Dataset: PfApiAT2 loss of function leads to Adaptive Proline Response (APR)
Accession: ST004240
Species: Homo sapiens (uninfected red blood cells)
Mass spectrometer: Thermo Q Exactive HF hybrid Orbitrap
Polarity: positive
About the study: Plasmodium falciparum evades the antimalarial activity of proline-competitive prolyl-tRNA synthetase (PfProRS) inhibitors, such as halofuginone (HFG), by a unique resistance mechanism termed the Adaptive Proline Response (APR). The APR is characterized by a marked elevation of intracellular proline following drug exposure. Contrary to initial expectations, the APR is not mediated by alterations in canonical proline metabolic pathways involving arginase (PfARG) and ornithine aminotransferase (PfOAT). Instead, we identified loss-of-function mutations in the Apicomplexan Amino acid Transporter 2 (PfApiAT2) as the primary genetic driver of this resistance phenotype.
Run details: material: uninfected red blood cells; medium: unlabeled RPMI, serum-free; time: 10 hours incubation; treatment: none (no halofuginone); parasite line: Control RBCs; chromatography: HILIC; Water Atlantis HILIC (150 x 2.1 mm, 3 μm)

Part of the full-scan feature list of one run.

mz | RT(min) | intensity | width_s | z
72.702 | 1.67 | 6.7e5 | 4 | -
594.524 | 1.67 | 4.2e5 | 4 | 1
72.701 | 1.67 | 2.4e5 | 3 | -
70.809 | 1.68 | 2.7e5 | 3 | -
190.050 | 1.69 | 1.4e6 | 5 | 1
74.096 | 1.69 | 8.6e5 | 2 | -
261.148 | 1.69 | 7.1e5 | 5 | 1
371.315 | 1.69 | 6.9e5 | 4 | 1
121.029 | 1.69 | 6.0e5 | 5 | -
520.508 | 1.69 | 3.6e5 | 2 | -
363.252 | 1.69 | 3.2e5 | 5 | 1
634.648 | 1.69 | 2.7e5 | 5 | -
371.100 | 1.69 | 2.4e5 | 7 | 1
526.461 | 1.69 | 5.8e5 | 7 | 1
249.184 | 1.69 | 5.8e5 | 4 | 1
71.086 | 1.70 | 1.8e6 | 4 | 1
113.133 | 1.70 | 1.3e6 | 2 | 1
479.372 | 1.70 | 4.2e5 | 5 | 1
393.205 | 1.70 | 4.0e5 | 5 | 1
97.819 | 1.70 | 2.4e5 | 5 | -
632.632 | 1.70 | 2.3e5 | 3 | -
404.236 | 1.71 | 3.5e5 | 4 | -
560.385 | 1.71 | 3.1e5 | 3 | 1
429.239 | 1.71 | 1.3e6 | 4 | 1
545.350 | 1.71 | 2.6e5 | 3 | -
377.228 | 1.72 | 6.6e5 | 5 | 1
474.313 | 1.72 | 2.6e5 | 4 | -
436.341 | 1.72 | 1.5e6 | 5 | 1
403.232 | 1.72 | 1.5e6 | 4 | -
329.159 | 1.72 | 5.2e5 | 4 | 1
420.331 | 1.72 | 3.7e5 | 4 | -
411.171 | 1.73 | 2.6e5 | 3 | 1
458.399 | 1.73 | 8.5e5 | 6 | 1
259.154 | 1.73 | 2.4e5 | 3 | -
172.115 | 1.74 | 2.3e6 | 4 | 1
431.351 | 1.74 | 1.0e6 | 3 | 1
390.336 | 1.74 | 8.6e5 | 4 | -
361.221 | 1.74 | 7.8e5 | 3 | 1
321.241 | 1.74 | 4.0e5 | 4 | -
441.372 | 1.74 | 2.9e5 | 5 | 1
251.046 | 1.74 | 2.9e5 | 3 | -
205.086 | 1.74 | 7.3e5 | 3 | 1
484.254 | 1.74 | 6.9e5 | 3 | 1
337.143 | 1.74 | 4.5e5 | 2 | -
475.296 | 1.74 | 4.4e5 | 3 | 1
365.135 | 1.74 | 3.3e5 | 2 | -
345.256 | 1.74 | 3.0e5 | 3 | 1
369.124 | 1.74 | 3.0e5 | 4 | -
313.143 | 1.74 | 2.9e5 | 3 | -
423.361 | 1.74 | 2.8e5 | 4 | 1
389.268 | 1.74 | 2.5e5 | 4 | 1
299.257 | 1.75 | 8.8e5 | 3 | 1
163.075 | 1.75 | 2.8e6 | 3 | 1
343.153 | 1.75 | 6.6e5 | 3 | 1
281.247 | 1.75 | 2.9e5 | 4 | -
391.339 | 1.75 | 2.5e5 | 4 | -
171.138 | 1.75 | 2.5e5 | 4 | -
165.087 | 1.75 | 2.3e5 | 6 | -
116.053 | 1.76 | 1.2e6 | 4 | -
305.247 | 1.76 | 3.8e5 | 4 | -
327.077 | 1.76 | 3.3e5 | 3 | -
604.405 | 1.76 | 3.2e5 | 4 | 1
321.166 | 1.76 | 3.0e5 | 2 | -
330.263 | 1.76 | 8.9e5 | 2 | 1
289.216 | 1.76 | 6.8e5 | 3 | -
355.299 | 1.76 | 5.5e5 | 3 | 1
373.309 | 1.76 | 3.9e5 | 3 | 1
271.226 | 1.76 | 2.7e5 | 3 | -
225.148 | 1.76 | 1.5e6 | 3 | 1
174.131 | 1.76 | 4.3e5 | 2 | -
297.242 | 1.76 | 3.3e5 | 3 | -
295.226 | 1.77 | 8.7e5 | 3 | 1
347.218 | 1.77 | 8.7e5 | 3 | 1
149.059 | 1.77 | 8.0e5 | 3 | -
322.273 | 1.77 | 3.6e5 | 3 | -
363.213 | 1.77 | 3.2e5 | 3 | -
269.247 | 1.77 | 2.3e5 | 5 | -
279.231 | 1.77 | 5.6e5 | 4 | 1
463.377 | 1.77 | 5.1e5 | 6 | -
553.390 | 1.77 | 3.9e5 | 3 | 1
287.236 | 1.77 | 3.7e5 | 4 | 1
481.313 | 1.77 | 3.4e5 | 3 | 1
525.180 | 1.77 | 3.4e5 | 2 | -
476.357 | 1.77 | 2.9e5 | 3 | -
594.160 | 1.78 | 1.6e6 | 3 | 1
531.407 | 1.78 | 1.4e6 | 4 | 1
469.365 | 1.78 | 8.4e5 | 2 | 1
307.096 | 1.78 | 6.9e5 | 2 | 1
415.356 | 1.78 | 5.6e5 | 3 | 1
445.366 | 1.78 | 3.5e5 | 6 | -
542.206 | 1.78 | 3.3e5 | 4 | -
277.216 | 1.78 | 3.1e5 | 3 | -
427.304 | 1.78 | 2.9e5 | 3 | -
95.085 | 1.78 | 2.5e5 | 2 | -
462.342 | 1.78 | 2.4e5 | 4 | -
105.070 | 1.78 | 2.4e5 | 1 | -
265.003 | 1.79 | 2.3e6 | 4 | -
659.286 | 1.79 | 8.0e5 | 3 | 1
182.962 | 1.79 | 7.0e5 | 5 | -
599.115 | 1.79 | 5.8e5 | 3 | 1
